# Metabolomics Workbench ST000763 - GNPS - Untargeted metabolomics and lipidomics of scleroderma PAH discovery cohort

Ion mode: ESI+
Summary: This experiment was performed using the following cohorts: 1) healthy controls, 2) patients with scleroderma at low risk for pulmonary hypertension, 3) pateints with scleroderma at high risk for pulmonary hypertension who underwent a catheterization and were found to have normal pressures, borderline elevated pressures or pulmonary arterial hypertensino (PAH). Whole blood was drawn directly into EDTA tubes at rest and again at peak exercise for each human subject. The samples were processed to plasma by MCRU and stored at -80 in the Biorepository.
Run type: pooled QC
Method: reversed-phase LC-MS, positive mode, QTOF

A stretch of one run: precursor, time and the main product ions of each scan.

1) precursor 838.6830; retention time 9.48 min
abundant (> 50 %): 838.6923. less abundant (10–50 %): 565.4854, 761.5045, 773.5415. low abundance (≤ 10 %): 791.5574, 523.4666, 493.4246, 551.4993, 599.5073, 517.4262, 601.5148, 593.5104, 575.5092, 821.6618.

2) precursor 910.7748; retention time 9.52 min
abundant (> 50 %): 599.5020. less abundant (10–50 %): 601.5181, 893.7214. low abundance (≤ 10 %): 613.4807.

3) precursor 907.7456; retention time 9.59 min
abundant (> 50 %): 907.7454. less abundant (10–50 %): 822.6636. low abundance (≤ 10 %): 59.0640, 847.6234, 341.0233, 605.5546, 890.6724, 429.1040, 184.0757, 904.8605, 847.5657, 809.6363, 586.4421.

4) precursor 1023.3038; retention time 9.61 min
abundant (> 50 %): 1023.3107. low abundance (≤ 10 %): 59.0618.

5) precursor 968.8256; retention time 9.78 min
abundant (> 50 %): 623.4996, 647.5007. less abundant (10–50 %): 951.7442, 337.2726, 649.5162, 621.4899, 671.4957. low abundance (≤ 10 %): 697.5193, 965.6443, 311.2407, 269.2256, 645.4796, 287.2400, 203.1797.

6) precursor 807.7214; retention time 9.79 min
abundant (> 50 %): 807.7116. low abundance (≤ 10 %): 184.0726, 59.0631, 797.6866, 578.5032, 624.4954, 601.5493, 547.4640, 577.5073, 606.5519, 580.5248, 521.4614, 512.4537, 797.6487.

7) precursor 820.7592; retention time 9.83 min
abundant (> 50 %): 522.4592, 523.4623, 521.4505, 603.5245, 549.4785, 575.4949, 520.4437. less abundant (10–50 %): 548.4743, 602.5215, 547.4657, 574.4913, 803.7014, 577.5090, 546.4589.

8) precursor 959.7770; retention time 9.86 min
abundant (> 50 %): 959.7874. less abundant (10–50 %): 899.6642, 874.6974. low abundance (≤ 10 %): 901.7146, 900.6589, 59.0628, 88.1134, 823.6794, 839.6352.

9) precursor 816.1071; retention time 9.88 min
abundant (> 50 %): 184.0730. low abundance (≤ 10 %): 124.9993.

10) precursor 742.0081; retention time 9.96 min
abundant (> 50 %): 742.0067. less abundant (10–50 %): 577.8518, 659.9287. low abundance (≤ 10 %): 576.8309, 739.6475.

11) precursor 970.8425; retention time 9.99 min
abundant (> 50 %): 625.5189, 649.5195. less abundant (10–50 %): 623.5034, 953.7587, 697.5201. low abundance (≤ 10 %): 671.5025, 339.2883, 647.5026, 673.5176, 313.2621, 337.2746, 651.5346, 311.2359, 845.5467.

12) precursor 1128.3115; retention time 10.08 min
abundant (> 50 %): 1128.3130. less abundant (10–50 %): 355.0698, 429.0862. low abundance (≤ 10 %): 281.0499, 503.1040, 221.0858, 341.0194, 1111.3214, 1111.2843, 415.0408, 577.1278, 369.1234, 651.1444, 295.1053.

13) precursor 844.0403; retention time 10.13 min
abundant (> 50 %): 546.5606. less abundant (10–50 %): 250.2507, 509.4577, 263.2525.

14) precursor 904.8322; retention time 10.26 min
abundant (> 50 %): 904.8224. less abundant (10–50 %): 100.1131. low abundance (≤ 10 %): 83.0871, 648.5027, 901.8582, 622.4820, 600.5013, 74.0981, 901.9357, 621.4843, 55.0572.

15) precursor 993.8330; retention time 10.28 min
abundant (> 50 %): 976.7972. less abundant (10–50 %): 976.6914, 933.6675, 88.1135, 933.7104, 550.5045, 848.7843, 853.7195, 100.1138, 549.4834, 689.5281. low abundance (≤ 10 %): 976.6500, 976.7339, 651.4196.

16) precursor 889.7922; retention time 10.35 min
abundant (> 50 %): 889.7872. less abundant (10–50 %): 601.5163, 577.5168, 575.5008. low abundance (≤ 10 %): 871.8652, 603.5302, 857.7651, 874.7928, 632.6312, 59.0642, 607.5172, 609.5444, 592.5318, 589.6094.

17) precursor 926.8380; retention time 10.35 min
abundant (> 50 %): 605.5415, 604.5370, 909.7807. less abundant (10–50 %): 627.5291, 603.5346, 625.5120, 629.5389, 626.5231, 624.5070, 628.5383, 578.5236, 579.5238. low abundance (≤ 10 %): 653.5413, 287.2374.

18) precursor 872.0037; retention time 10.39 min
abundant (> 50 %): 572.5688, 601.5268, 599.5095, 576.5070, 575.5179, 598.4965. less abundant (10–50 %): 574.4924, 600.5112, 573.5051, 854.8169, 575.4935, 551.5181, 549.4849, 614.6111.

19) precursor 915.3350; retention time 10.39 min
abundant (> 50 %): 915.3325, 611.8786. less abundant (10–50 %): 610.8722, 612.8841, 613.8901. low abundance (≤ 10 %): 609.8660, 614.8926.

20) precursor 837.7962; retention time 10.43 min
abundant (> 50 %): 564.5059, 538.4908, 578.5222. less abundant (10–50 %): 563.5023, 537.4874, 552.5071, 577.5185, 550.4910, 551.5019, 566.5219, 592.5340. low abundance (≤ 10 %): 549.4868, 565.5186, 536.4777.

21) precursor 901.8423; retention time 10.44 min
abundant (> 50 %): 602.5215, 604.5375, 884.7778, 601.5189, 603.5350, 600.5074. less abundant (10–50 %): 628.5383, 578.5226, 599.5043, 606.5536, 577.5190, 627.5356, 605.5507, 866.7667.

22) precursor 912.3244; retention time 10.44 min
abundant (> 50 %): 591.5341, 602.5213, 603.5374, 604.5386. less abundant (10–50 %): 601.5251, 608.8591, 610.8630, 894.8544, 609.8619, 599.5040, 884.7964, 628.5387, 600.5117, 552.5095.

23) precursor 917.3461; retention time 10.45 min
abundant (> 50 %): 917.3438, 612.8846. less abundant (10–50 %): 613.8922. low abundance (≤ 10 %): 611.8784, 614.8997.

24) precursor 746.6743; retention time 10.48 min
abundant (> 50 %): 746.6843. less abundant (10–50 %): 100.1138, 184.0725, 369.3507. low abundance (≤ 10 %): 317.1974, 74.0976, 605.5425, 317.1684, 83.0825.

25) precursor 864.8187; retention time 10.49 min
abundant (> 50 %): 565.5162, 591.5282, 564.5067, 590.5185, 577.5128. less abundant (10–50 %): 579.5190, 563.5062, 566.5227, 549.4873, 567.5250, 578.5233, 576.5076, 593.5433, 607.5529.

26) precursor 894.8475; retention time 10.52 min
abundant (> 50 %): 894.8416. less abundant (10–50 %): 88.1129. low abundance (≤ 10 %): 859.7051, 577.5175, 552.5035, 551.5027, 829.6786, 877.7155, 623.4919, 807.5723, 578.5148, 614.6214, 578.5250, 59.0619.

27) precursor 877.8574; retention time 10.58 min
abundant (> 50 %): 578.5206, 604.5373, 577.5178, 603.5339. less abundant (10–50 %): 576.5069, 580.5370, 575.5038, 579.5342, 860.7790. low abundance (≤ 10 %): 606.5526, 265.2538, 874.9979.

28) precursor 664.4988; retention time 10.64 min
abundant (> 50 %): 369.3535. less abundant (10–50 %): 496.2679, 552.3223, 629.3651, 608.4144. low abundance (≤ 10 %): 495.2513, 552.3505, 116.1450.

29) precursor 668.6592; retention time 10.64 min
abundant (> 50 %): 370.3551, 371.3584. less abundant (10–50 %): 369.3518.

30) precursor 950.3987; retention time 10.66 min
abundant (> 50 %): 950.3902, 645.9512. less abundant (10–50 %): 631.5720, 605.5637, 627.5334, 613.8808, 629.5763, 645.9166, 629.5430, 633.5685, 613.9152. low abundance (≤ 10 %): 613.8669, 603.5327, 599.4863.

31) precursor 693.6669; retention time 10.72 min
abundant (> 50 %): 370.3553, 369.3520. low abundance (≤ 10 %): 161.1320.

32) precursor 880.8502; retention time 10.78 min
abundant (> 50 %): 607.5591, 579.5270, 581.5405, 578.5228, 580.5371, 606.5537. less abundant (10–50 %): 551.5021, 577.5184, 605.5483.

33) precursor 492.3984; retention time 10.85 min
abundant (> 50 %): 102.1280. less abundant (10–50 %): 492.4026, 475.2937, 363.1732. low abundance (≤ 10 %): 419.2334, 307.1134, 251.0553.

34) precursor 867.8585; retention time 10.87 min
abundant (> 50 %): 580.5357, 579.5331.

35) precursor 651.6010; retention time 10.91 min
abundant (> 50 %): 651.6055. less abundant (10–50 %): 369.3516, 363.3252. low abundance (≤ 10 %): 375.3261, 81.0721, 349.3123, 243.2118, 203.1771, 389.3404, 175.1455, 633.6416, 161.1287, 237.1892, 215.1793.

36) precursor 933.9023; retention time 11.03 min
abundant (> 50 %): 636.6008, 660.5990, 634.5837, 576.5070, 604.5373. less abundant (10–50 %): 635.5961, 575.5029, 632.5687, 659.5951, 603.5314, 633.5805, 631.5622. low abundance (≤ 10 %): 606.5519, 916.8375.

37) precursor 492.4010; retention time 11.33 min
abundant (> 50 %): 102.1279. less abundant (10–50 %): 492.4032, 363.1731. low abundance (≤ 10 %): 475.2980, 419.2343, 307.1097, 251.0474.

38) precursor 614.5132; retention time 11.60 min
abundant (> 50 %): 614.5148. less abundant (10–50 %): 100.1128, 579.3714, 563.3391. low abundance (≤ 10 %): 281.0128, 597.3820, 597.4516, 549.3245, 295.0329, 252.9813, 597.4789, 489.0483, 266.9975, 597.4263.

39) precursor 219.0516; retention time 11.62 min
abundant (> 50 %): 98.9757. less abundant (10–50 %): 159.0330, 158.9968. low abundance (≤ 10 %): 54.9894, 200.9205, 71.9531, 117.9590, 160.9937, 158.0147.

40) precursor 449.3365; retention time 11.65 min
abundant (> 50 %): 449.3402, 59.0636. low abundance (≤ 10 %): 366.2015, 362.2191, 379.9219, 354.9344, 344.9757, 366.2129, 387.0808, 386.3527, 350.2201, 348.1494, 88.1131, 102.1304.

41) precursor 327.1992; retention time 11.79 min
abundant (> 50 %): 98.9851, 251.0009, 174.9913. less abundant (10–50 %): 215.0233, 266.9912, 233.0348, 251.0466, 228.0936, 153.0672, 152.0592, 168.0599. low abundance (≤ 10 %): 327.1974, 151.0556, 180.9810.

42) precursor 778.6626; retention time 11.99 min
abundant (> 50 %): 778.6554, 743.6202. less abundant (10–50 %): 473.3304, 221.0476. low abundance (≤ 10 %): 761.6312, 116.1429, 725.6121, 461.2917, 369.3499, 237.0425, 193.0170, 713.5773.

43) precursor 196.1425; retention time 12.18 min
abundant (> 50 %): 113.9512, 154.9767. less abundant (10–50 %): 196.1436, 154.0970, 69.9614, 71.9420. low abundance (≤ 10 %): 112.0516.

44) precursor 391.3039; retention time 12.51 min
abundant (> 50 %): 149.0233. less abundant (10–50 %): 167.0335. low abundance (≤ 10 %): 279.1594.

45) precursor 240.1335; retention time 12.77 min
abundant (> 50 %): 240.1344, 127.0862. less abundant (10–50 %): 85.0409, 180.9777. low abundance (≤ 10 %): 198.0858, 149.0222, 223.1136, 181.0986, 198.1211, 198.9522, 84.0818, 177.0545, 157.9758.

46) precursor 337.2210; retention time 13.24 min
abundant (> 50 %): 337.2247, 254.1487. less abundant (10–50 %): 279.0924, 254.9827, 236.1330, 238.1499, 295.1775, 186.9940, 277.0766, 84.0803, 128.9532, 216.9505, 104.9929, 277.2065.

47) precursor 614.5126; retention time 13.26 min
abundant (> 50 %): 614.5145. less abundant (10–50 %): 100.1129, 579.3710, 563.3456. low abundance (≤ 10 %): 281.0152, 597.3807, 597.4210, 266.9979, 309.0516, 252.9803, 295.0307, 551.3036, 489.0526, 83.0870.

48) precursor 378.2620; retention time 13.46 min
abundant (> 50 %): 279.0935. less abundant (10–50 %): 378.2596, 257.9674, 100.1133, 256.9644. low abundance (≤ 10 %): 201.0464, 257.9237, 297.0128, 318.0316, 295.1741, 255.9828, 88.1130.

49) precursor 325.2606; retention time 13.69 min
abundant (> 50 %): 88.1132, 325.2621. less abundant (10–50 %): 264.9904, 223.1086, 242.1873, 238.1546, 127.0851. low abundance (≤ 10 %): 283.1637, 181.0623, 283.1823, 84.0826, 308.2570, 139.0177, 208.1661.

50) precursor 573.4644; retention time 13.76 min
abundant (> 50 %): 573.4621. less abundant (10–50 %): 59.0632. low abundance (≤ 10 %): 513.1786, 261.1137, 522.3192, 455.2197, 253.9800, 513.2145.

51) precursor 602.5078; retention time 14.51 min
abundant (> 50 %): 602.5071. less abundant (10–50 %): 88.1132. low abundance (≤ 10 %): 88.0766, 525.2177.

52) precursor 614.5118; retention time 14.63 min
abundant (> 50 %): 614.5157. less abundant (10–50 %): 100.1128, 579.3696. low abundance (≤ 10 %): 563.3441, 281.0157, 597.3821, 549.3273, 266.9982, 252.9848, 597.4509, 579.5275, 295.0259, 309.0452, 521.2627.

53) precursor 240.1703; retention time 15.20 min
abundant (> 50 %): 127.0871. less abundant (10–50 %): 85.0413, 180.9775, 240.1693, 198.0889. low abundance (≤ 10 %): 149.0227, 179.9929, 84.0831, 223.0995, 198.1219, 164.0786, 195.1245, 223.1441, 153.1024.

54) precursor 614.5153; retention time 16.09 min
abundant (> 50 %): 614.5145. less abundant (10–50 %): 100.1126, 563.3422, 579.3757. low abundance (≤ 10 %): 281.0147, 597.3911, 549.3287, 295.0273, 266.9997, 597.4566, 579.5311, 309.0490, 83.0868, 252.9837.

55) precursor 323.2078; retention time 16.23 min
abundant (> 50 %): 262.9821. less abundant (10–50 %): 323.2043, 104.9931, 159.0324, 98.9776. low abundance (≤ 10 %): 158.9670, 219.0908, 219.0253, 220.9719, 196.1478, 262.8939, 180.9799, 222.0887, 222.1152.

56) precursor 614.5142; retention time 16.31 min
abundant (> 50 %): 614.5145. less abundant (10–50 %): 100.1131, 579.3738. low abundance (≤ 10 %): 563.3456, 281.0143, 597.3884, 295.0305, 252.9840, 597.4611, 309.0456, 266.9986, 549.3228, 83.0878, 579.5388.

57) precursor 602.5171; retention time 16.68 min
abundant (> 50 %): 88.1133. less abundant (10–50 %): 88.0767. low abundance (≤ 10 %): 525.2243.

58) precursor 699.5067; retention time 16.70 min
abundant (> 50 %): 601.5183, 579.5348. low abundance (≤ 10 %): 622.4205, 309.1360, 120.9662.

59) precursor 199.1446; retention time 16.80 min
abundant (> 50 %): 199.1434, 157.9741, 98.9760. less abundant (10–50 %): 158.0127, 98.9628, 157.0959, 116.9474, 180.9788, 57.9364. low abundance (≤ 10 %): 113.9853, 139.0833, 138.9666, 115.0526, 115.0846.

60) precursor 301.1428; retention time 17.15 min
abundant (> 50 %): 180.9781. less abundant (10–50 %): 301.1390, 241.0352. low abundance (≤ 10 %): 222.9054, 240.9169, 214.1559, 284.1740, 240.9891.

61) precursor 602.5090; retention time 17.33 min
abundant (> 50 %): 602.5009. less abundant (10–50 %): 88.1132. low abundance (≤ 10 %): 88.0773, 525.2236, 537.2634.

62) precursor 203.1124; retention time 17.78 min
abundant (> 50 %): 82.9990, 143.0556, 101.0075. less abundant (10–50 %): 101.9509, 161.9650, 162.0114, 111.0019. low abundance (≤ 10 %): 161.0941, 143.0106, 120.9644, 102.9577, 130.0638, 162.0345.

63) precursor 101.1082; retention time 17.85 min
abundant (> 50 %): 101.1114. less abundant (10–50 %): 59.0640, 84.0901, 56.0609, 55.0566. low abundance (≤ 10 %): 83.0854, 56.0712, 53.0435.

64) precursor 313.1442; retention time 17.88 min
abundant (> 50 %): 149.0226, 91.0560, 313.1480. less abundant (10–50 %): 205.0859. low abundance (≤ 10 %): 164.9184, 272.0245.

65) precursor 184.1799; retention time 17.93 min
abundant (> 50 %): 184.1826. less abundant (10–50 %): 101.1086, 82.9987, 142.9386, 124.0248, 84.0810, 143.0555, 101.0085. low abundance (≤ 10 %): 59.0627, 142.0930, 127.0854, 100.0489, 100.1110, 142.1024.

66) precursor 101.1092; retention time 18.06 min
abundant (> 50 %): 84.0922, 56.0604, 59.0630. less abundant (10–50 %): 55.0574. low abundance (≤ 10 %): 83.0866, 82.9999, 60.0520.

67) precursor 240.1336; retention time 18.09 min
abundant (> 50 %): 127.0878, 85.0429, 180.9789. less abundant (10–50 %): 156.0765, 164.0754, 198.0934, 223.1181, 180.9887, 180.0343, 149.0246, 157.9772, 158.0074. low abundance (≤ 10 %): 198.0831, 84.0904.

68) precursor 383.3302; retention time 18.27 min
abundant (> 50 %): 383.3295. less abundant (10–50 %): 322.9884. low abundance (≤ 10 %): 172.9788, 130.9330, 218.9138, 218.9479, 112.9237, 219.0103, 174.9227, 322.9460, 256.9584, 260.9618, 278.9644, 100.1149.

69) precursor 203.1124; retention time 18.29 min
abundant (> 50 %): 143.0572, 101.0093, 82.9991. less abundant (10–50 %): 143.0206, 161.9990. low abundance (≤ 10 %): 142.9565, 101.9704, 111.0066.

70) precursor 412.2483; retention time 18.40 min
abundant (> 50 %): 100.1128, 412.2485. less abundant (10–50 %): 83.0871. low abundance (≤ 10 %): 325.2858, 55.0593, 88.1167, 351.9193, 395.2661, 395.2268.

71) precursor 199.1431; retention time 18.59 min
abundant (> 50 %): 98.9758, 199.1443, 157.9729, 158.0127. less abundant (10–50 %): 180.9772, 98.9620, 57.9367, 115.0533, 116.9481, 97.9922, 54.9884, 138.9650, 113.9857. low abundance (≤ 10 %): 140.0045.
